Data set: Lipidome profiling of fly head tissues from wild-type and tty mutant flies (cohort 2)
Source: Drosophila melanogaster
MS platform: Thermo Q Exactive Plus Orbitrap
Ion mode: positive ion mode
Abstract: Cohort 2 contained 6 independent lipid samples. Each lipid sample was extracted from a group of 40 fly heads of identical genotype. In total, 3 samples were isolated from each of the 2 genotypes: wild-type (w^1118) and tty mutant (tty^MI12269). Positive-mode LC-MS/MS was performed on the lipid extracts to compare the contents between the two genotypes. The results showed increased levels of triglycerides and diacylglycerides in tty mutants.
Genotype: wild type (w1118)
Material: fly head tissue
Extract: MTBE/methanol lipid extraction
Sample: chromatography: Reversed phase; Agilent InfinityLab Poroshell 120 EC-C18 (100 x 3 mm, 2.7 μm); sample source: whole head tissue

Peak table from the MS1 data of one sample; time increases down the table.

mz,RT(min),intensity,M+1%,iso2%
556.484,13.56,4.7e5,-,-
823.542,13.56,2.1e5,-,-
568.566,13.56,1.8e5,-,-
767.527,13.57,2.3e5,-,-
787.503,13.57,1.7e5,-,-
624.556,13.57,1.3e5,-,-
749.003,13.57,1.2e5,-,-
794.565,13.59,6.1e5,-,-
846.278,13.59,5.9e5,-,-
771.616,13.59,5.6e5,-,-
727.589,13.59,3.0e5,-,-
602.505,13.59,1.6e5,-,-
676.527,13.60,7.3e5,-,-
519.496,13.60,4.8e5,-,-
780.493,13.60,4.1e5,-,-
737.578,13.60,4.0e5,-,-
792.595,13.60,2.3e5,63,-
719.576,13.60,1.5e5,-,-
472.435,13.60,1.2e5,-,-
569.569,13.60,1.2e5,-,-
588.532,13.60,1.2e5,-,-
557.532,13.61,1.8e5,-,-
507.440,13.62,4.7e5,-,-
847.282,13.62,2.4e5,-,-
671.548,13.62,1.9e5,-,-
680.378,13.62,1.7e5,-,-
868.261,13.62,1.6e5,-,-
829.642,13.62,6.7e5,-,-
601.518,13.62,4.3e5,-,-
465.430,13.62,3.7e5,-,-
718.571,13.62,3.3e5,-,-
548.525,13.62,3.3e5,-,-
810.600,13.62,2.4e5,44,-
790.677,13.62,2.2e5,79,-
602.493,13.62,1.5e5,-,-
544.483,13.62,1.5e5,-,-
447.419,13.62,1.4e5,-,-
863.305,13.62,1.2e5,-,-
500.370,13.62,1.2e5,-,-
482.456,13.63,7.9e5,-,-
630.508,13.63,6.6e5,-,-
693.525,13.63,5.9e5,-,-
843.658,13.63,5.2e5,63,-
795.569,13.63,4.4e5,-,-
556.529,13.63,3.2e5,-,-
601.504,13.63,3.0e5,-,-
727.546,13.63,2.8e5,-,-
677.530,13.63,2.7e5,-,-
549.527,13.63,2.0e5,-,-
677.559,13.63,1.5e5,-,-
576.483,13.63,1.4e5,-,-
679.374,13.64,5.2e5,-,-
781.496,13.64,2.6e5,-,-
670.535,13.64,1.2e5,-,-
752.519,13.65,4.4e5,-,-
776.662,13.65,2.9e5,-,-
830.645,13.65,2.9e5,-,-
799.603,13.65,2.2e5,48,-
710.591,13.65,1.7e5,-,-
525.451,13.65,1.4e5,-,-
701.558,13.66,8.7e5,35,12
458.420,13.66,6.4e5,35,-
548.540,13.66,5.2e5,43,-
726.542,13.66,5.1e5,-,-
727.514,13.66,2.6e5,-,-
693.570,13.66,2.4e5,-,-
483.460,13.66,2.3e5,-,-
733.522,13.66,2.3e5,-,-
746.614,13.67,3.2e5,-,-
508.444,13.67,1.7e5,-,-
774.043,13.67,1.3e5,-,-
466.433,13.67,1.2e5,-,-
864.569,13.68,1.8e5,-,-
784.075,13.68,1.6e5,-,-
532.484,13.68,7.0e5,20,-
744.597,13.68,6.9e5,50,-
798.599,13.68,4.0e5,-,-
631.512,13.68,3.6e5,-,-
786.500,13.68,3.2e5,-,-
625.623,13.68,3.2e5,-,-
764.596,13.68,3.1e5,-,-
514.454,13.68,3.1e5,-,-
753.522,13.68,2.9e5,-,-
558.509,13.68,2.4e5,42,-
602.522,13.68,2.0e5,-,-
694.528,13.68,1.9e5,-,-
1047.875,13.68,1.8e5,-,-
639.639,13.68,1.6e5,-,-
521.512,13.69,5.5e5,-,-
798.539,13.69,3.9e5,44,-
497.446,13.69,3.3e5,-,-
772.076,13.69,2.0e5,-,-
545.456,13.69,1.6e5,-,-
783.068,13.69,1.4e5,-,-
732.542,13.70,2.5e5,-,-
551.407,13.71,3.7e5,39,-
635.464,13.71,2.8e5,39,-
613.181,13.71,2.4e5,-,-
1072.943,13.71,1.9e5,-,-
463.375,13.71,1.8e5,-,-
847.688,13.71,1.6e5,-,-
773.541,13.71,1.1e5,-,-
547.433,13.72,5.2e5,35,-
586.451,13.72,4.8e5,18,-
540.525,13.72,4.2e5,-,-
487.411,13.72,3.5e5,-,-
600.555,13.72,2.0e5,-,-
563.522,13.72,1.5e5,-,-
601.559,13.72,1.4e5,-,-
750.584,13.73,4.1e5,-,-
747.616,13.73,2.2e5,-,-
577.519,13.74,5.4e5,42,-
577.503,13.74,4.0e5,60,-
576.474,13.74,1.7e5,-,-
746.595,13.74,1.6e5,-,-
778.534,13.74,1.4e5,-,-
1073.946,13.74,1.4e5,-,-
532.508,13.74,1.1e5,-,-
611.183,13.75,9.4e5,-,-
585.448,13.75,9.3e5,-,-
812.272,13.75,8.2e5,-,-
798.304,13.75,7.7e5,-,-
715.546,13.75,2.3e5,-,-
1074.895,13.75,1.9e5,-,-
612.180,13.75,7.0e5,-,-
513.451,13.75,6.4e5,-,-
777.326,13.75,3.7e5,-,-
751.588,13.75,2.5e5,-,-
601.490,13.75,2.4e5,-,-
796.580,13.75,1.9e5,-,-
762.044,13.75,1.8e5,-,-
690.262,13.77,6.8e5,-,-
819.374,13.77,5.5e5,49,-
697.365,13.77,5.0e5,43,-
537.439,13.77,3.5e5,-,-
813.275,13.77,3.5e5,-,-
756.493,13.77,3.3e5,47,-
1073.891,13.77,2.3e5,-,-
1099.962,13.77,1.7e5,-,-
441.297,13.77,1.6e5,-,-
539.467,13.78,9.5e5,45,-
573.448,13.78,8.1e5,38,-
563.455,13.78,7.8e5,20,-
611.464,13.78,7.8e5,54,-
834.373,13.78,7.5e5,31,-
577.422,13.78,6.4e5,47,-
805.642,13.78,5.1e5,59,-
626.571,13.78,3.7e5,-,-
1100.911,13.78,2.4e5,-,-
707.541,13.78,2.3e5,-,-
714.560,13.78,2.3e5,-,-
799.307,13.78,1.6e5,-,-
510.400,13.78,1.3e5,-,-
777.666,13.78,1.2e5,-,-
724.524,13.79,5.0e5,62,-
714.542,13.79,4.8e5,-,-
796.581,13.79,3.3e5,-,-
578.495,13.79,2.6e5,37,-
393.297,13.79,2.4e5,-,-
550.217,13.79,2.1e5,-,-
626.627,13.79,1.2e5,-,-
584.525,13.81,5.6e5,45,-
819.657,13.81,5.5e5,44,-
706.538,13.81,5.2e5,-,-
713.558,13.81,3.2e5,-,-
691.266,13.81,2.4e5,-,-
705.580,13.81,2.3e5,-,-
785.085,13.81,2.1e5,-,-
540.534,13.81,4.8e5,-,-
1099.907,13.81,3.1e5,-,-
722.549,13.81,2.9e5,-,-
798.091,13.81,1.6e5,-,-
548.507,13.81,1.3e5,-,-
425.362,13.81,1.3e5,-,-
581.569,13.81,1.2e5,-,-
672.332,13.82,3.4e5,-,-
627.575,13.82,1.9e5,-,-
890.585,13.82,1.2e5,-,-
845.673,13.84,6.5e5,-,-
549.448,13.84,4.4e5,34,-
676.296,13.84,3.2e5,-,-
312.261,13.84,3.2e5,-,-
580.566,13.84,2.5e5,-,-
569.381,13.84,2.3e5,-,-
797.585,13.84,2.3e5,-,-
725.556,13.84,2.2e5,-,-
604.537,13.84,1.7e5,-,-
825.559,13.84,1.7e5,-,-
755.538,13.84,1.5e5,-,-
873.704,13.84,1.3e5,-,-
770.604,13.85,7.2e5,-,-
831.657,13.85,6.7e5,-,-
533.456,13.85,2.9e5,42,-
1126.926,13.85,2.3e5,52,-
720.588,13.85,1.3e5,-,-
599.464,13.86,2.0e5,-,-
603.508,13.86,1.7e5,-,-
544.493,13.87,1.0e6,41,-
824.555,13.87,2.7e5,-,-
1125.923,13.87,2.9e5,-,-
887.719,13.87,1.7e5,-,-
329.005,13.87,1.3e5,-,-
314.276,13.87,1.2e5,-,-
704.577,13.88,8.8e5,-,-
541.538,13.88,2.0e5,-,-
634.503,13.88,1.7e5,-,-
397.382,13.88,1.6e5,-,-
548.475,13.89,9.4e5,-,-
610.540,13.89,5.6e5,-,-
603.534,13.89,4.9e5,-,-
564.534,13.89,2.7e5,-,-
769.543,13.89,2.4e5,-,-
717.580,13.89,2.3e5,-,-
789.519,13.89,2.0e5,-,-
590.473,13.89,1.2e5,-,-
594.508,13.90,5.7e5,-,-
816.666,13.90,4.5e5,-,-
603.518,13.90,3.8e5,50,-
615.498,13.90,2.7e5,44,-
588.542,13.90,1.6e5,-,-
600.468,13.90,1.4e5,-,-
509.456,13.91,5.3e5,-,-
552.535,13.91,4.6e5,35,-
588.515,13.91,1.5e5,-,-
782.509,13.92,3.9e5,-,-
608.560,13.92,1.7e5,-,-
537.535,13.92,1.6e5,50,-
638.483,13.93,1.0e6,30,-
603.438,13.93,7.6e5,-,-
565.482,13.93,6.4e5,-,-
772.522,13.93,5.1e5,-,-
771.608,13.93,4.0e5,39,-
748.565,13.93,3.9e5,-,-
595.512,13.93,2.6e5,-,-
753.548,13.93,2.4e5,-,-
666.602,13.93,1.8e5,-,-
798.644,13.93,1.3e5,-,-
778.535,13.93,1.1e5,-,-
653.453,13.94,2.9e5,-,-
510.459,13.94,1.8e5,-,-
830.682,13.94,4.8e5,-,-
652.587,13.94,4.6e5,45,-
846.677,13.94,3.4e5,-,-
549.478,13.94,2.1e5,-,-
611.544,13.94,1.9e5,-,-
813.618,13.94,1.9e5,-,-
603.521,13.94,1.9e5,-,-
660.555,13.94,1.8e5,-,-
604.526,13.94,1.5e5,-,-
679.545,13.94,1.5e5,-,-
815.662,13.95,1.1e6,-,-
716.578,13.95,1.1e6,-,-
800.615,13.95,4.1e5,-,-
788.517,13.95,3.9e5,-,-
832.661,13.95,3.3e5,-,-
736.608,13.95,1.5e5,-,-
716.558,13.96,6.7e5,-,-
582.544,13.96,4.3e5,51,-
604.441,13.96,2.6e5,-,-
737.556,13.96,1.9e5,-,-
896.291,13.97,9.4e5,-,-
829.678,13.97,9.0e5,-,-
535.472,13.97,8.4e5,-,-
634.530,13.97,7.7e5,15,-
576.467,13.97,5.3e5,-,-
586.516,13.97,4.3e5,-,-
812.615,13.97,3.7e5,-,-
772.628,13.97,3.5e5,-,-
1151.939,13.97,3.2e5,79,38
588.522,13.97,2.1e5,-,-
399.177,13.97,1.9e5,-,-
783.512,13.97,1.7e5,-,-
754.573,13.97,1.5e5,-,-
597.487,13.97,1.3e5,-,-
1150.991,13.97,1.2e5,-,-
790.557,13.97,1.2e5,-,-
654.457,13.97,1.2e5,-,-
590.550,13.97,1.2e5,-,-
587.524,13.98,2.8e5,-,-
553.482,13.98,1.9e5,-,-
1139.938,13.98,1.2e5,-,-
566.485,13.99,2.1e5,-,-
574.516,13.99,1.2e5,-,-
773.525,14.00,2.9e5,-,-
608.467,14.00,2.8e5,-,-
616.489,14.00,1.5e5,-,-
577.471,14.00,1.2e5,-,-
591.438,14.00,1.2e5,-,-
637.559,14.00,3.1e5,-,-
678.543,14.00,2.3e5,-,-
584.561,14.00,1.4e5,-,-
576.571,14.00,1.4e5,-,-
573.487,14.01,1.1e6,46,11
595.585,14.01,5.5e5,-,-
678.603,14.01,4.1e5,53,-
754.535,14.01,2.9e5,-,-
683.349,14.01,2.6e5,-,-
536.475,14.01,2.5e5,-,-
692.617,14.01,1.5e5,-,-
650.546,14.01,1.2e5,-,-
756.633,14.02,1.1e6,43,12
629.453,14.02,1.0e6,33,-
746.603,14.02,6.6e5,47,-
778.615,14.02,4.2e5,51,-
897.295,14.02,3.5e5,-,-
801.618,14.02,2.0e5,-,-
620.524,14.02,1.9e5,-,-
712.360,14.02,1.7e5,-,-
767.518,14.02,1.5e5,-,-
804.694,14.02,1.3e5,-,-
636.556,14.03,6.2e5,-,-
792.549,14.03,2.2e5,-,-
665.460,14.04,7.8e5,22,-
685.435,14.04,7.0e5,55,16
721.557,14.04,6.9e5,-,-
591.498,14.04,5.7e5,49,-
624.235,14.04,5.3e5,50,-
1177.954,14.04,2.6e5,80,-
1165.954,14.04,1.2e5,-,-
707.406,14.05,8.6e5,33,-
766.579,14.05,5.5e5,-,-
727.544,14.05,4.5e5,-,-
709.514,14.05,2.5e5,36,-
736.541,14.05,2.3e5,-,-
1153.006,14.05,2.0e5,-,-
721.504,14.05,1.7e5,-,-
778.588,14.07,1.8e5,-,-
589.535,14.07,8.4e5,-,-
764.605,14.07,6.1e5,-,-
708.511,14.07,5.8e5,-,-
1179.022,14.07,3.4e5,75,-
667.670,14.07,2.9e5,-,-
742.573,14.07,2.5e5,53,-
598.530,14.07,2.0e5,-,-
586.540,14.07,1.3e5,-,-
587.522,14.07,1.2e5,-,-
560.515,14.08,2.4e5,-,-
707.568,14.09,2.1e5,-,-
704.617,14.10,5.4e5,-,-
590.558,14.10,2.0e5,-,-
541.482,14.10,1.9e5,50,-
722.559,14.10,1.6e5,-,-
802.346,14.10,1.6e5,-,-
1154.074,14.10,1.5e5,-,-
669.533,14.10,1.2e5,-,-
1153.953,14.12,1.3e5,-,-
576.554,14.12,1.2e5,-,-
568.557,14.13,9.1e5,-,-
791.624,14.13,3.1e5,-,-
654.658,14.13,2.6e5,-,-
700.571,14.13,1.4e5,-,-
619.520,14.13,1.2e5,-,-
549.543,14.13,8.7e5,21,-
656.472,14.13,5.8e5,33,-
590.540,14.13,4.4e5,19,-
718.633,14.13,2.1e5,-,-
668.674,14.13,1.8e5,-,-
765.609,14.13,1.3e5,-,-
767.582,14.13,1.3e5,-,-
1117.839,14.14,1.4e5,-,-
803.662,14.14,1.3e5,-,-
1179.970,14.15,2.6e5,93,-
833.701,14.15,1.8e5,-,-
675.566,14.15,1.8e5,-,-
536.165,14.15,1.2e5,-,-
599.503,14.16,7.4e5,52,-
653.654,14.16,7.2e5,-,-
718.294,14.16,7.1e5,-,-
613.560,14.16,5.1e5,-,-
524.475,14.16,4.8e5,21,-
564.467,14.16,3.3e5,-,-
700.376,14.16,2.8e5,-,-
795.606,14.16,2.5e5,-,-
592.489,14.16,1.9e5,-,-
691.564,14.16,1.7e5,-,-
572.488,14.16,1.7e5,-,-
737.544,14.16,1.5e5,-,-
833.672,14.16,1.5e5,-,-
656.608,14.16,1.4e5,-,-
560.539,14.16,1.4e5,-,-
731.202,14.16,1.3e5,-,-
719.638,14.16,1.3e5,-,-
569.560,14.17,1.7e5,-,-
597.528,14.18,8.4e5,-,-
589.554,14.18,5.6e5,-,-
648.556,14.18,2.2e5,-,-
1155.078,14.18,1.5e5,-,-
605.549,14.18,1.4e5,-,-
729.948,14.18,1.3e5,-,-
775.631,14.18,1.2e5,-,-
741.559,14.18,1.2e5,-,-
612.555,14.19,1.1e6,-,-
662.571,14.19,8.5e5,47,15
563.464,14.19,8.5e5,-,-
1155.023,14.19,8.3e5,76,32
700.362,14.19,6.8e5,-,-
568.501,14.19,6.0e5,25,-
720.610,14.19,3.5e5,40,-
602.483,14.19,3.4e5,-,-
705.620,14.19,2.8e5,-,-
